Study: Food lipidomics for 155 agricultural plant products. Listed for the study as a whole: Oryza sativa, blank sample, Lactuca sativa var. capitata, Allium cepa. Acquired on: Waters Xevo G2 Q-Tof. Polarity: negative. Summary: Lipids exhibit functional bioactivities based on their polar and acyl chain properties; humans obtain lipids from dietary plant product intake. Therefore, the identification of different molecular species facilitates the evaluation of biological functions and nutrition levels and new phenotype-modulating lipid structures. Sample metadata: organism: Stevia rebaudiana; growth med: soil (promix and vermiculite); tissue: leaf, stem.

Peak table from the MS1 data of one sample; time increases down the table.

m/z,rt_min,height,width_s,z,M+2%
843.568,4.10,1.8e2,6,-,-
773.542,4.11,5.5e2,6,1,-
695.468,4.11,3.9e2,8,1,-
552.498,4.11,2.4e2,4,-,-
852.580,4.12,6.8e2,6,-,-
735.519,4.12,4.6e2,8,1,-
870.571,4.12,2.4e2,8,1,-
790.552,4.12,1.9e2,11,-,-
817.533,4.12,1.8e2,11,-,-
811.558,4.15,6.7e2,8,-,-
817.592,4.15,6.0e2,4,-,-
726.519,4.15,5.4e2,6,-,-
837.564,4.18,4.0e2,14,-,-
990.641,4.20,3.0e2,6,-,-
949.599,4.20,2.3e2,11,-,-
1497.101,4.20,1.9e2,11,-,-
949.512,4.23,5.5e2,8,-,-
100.930,4.23,3.3e2,16,-,-
1498.081,4.25,7.1e2,6,1,27
743.531,4.25,5.9e2,8,-,-
1501.080,4.25,1.7e2,14,-,-
863.576,4.28,6.1e2,10,-,-
831.571,4.28,6.0e2,11,-,-
768.551,4.28,5.9e2,12,-,-
1587.167,4.28,3.5e2,6,-,-
1524.076,4.30,4.6e2,6,-,-
870.561,4.30,2.9e2,7,-,-
793.523,4.32,4.5e2,6,-,-
796.573,4.32,4.2e2,5,-,-
867.566,4.32,2.5e2,12,-,-
849.578,4.33,5.8e2,7,-,-
880.550,4.33,2.6e2,6,-,-
843.589,4.33,2.5e2,12,-,-
818.551,4.34,6.9e2,8,1,58
967.501,4.34,3.5e2,5,-,-
1586.154,4.34,3.4e2,17,-,-
983.508,4.34,2.5e2,11,-,-
795.561,4.35,6.8e2,6,-,-
671.467,4.35,5.4e2,6,1,-
775.548,4.35,2.2e2,8,-,-
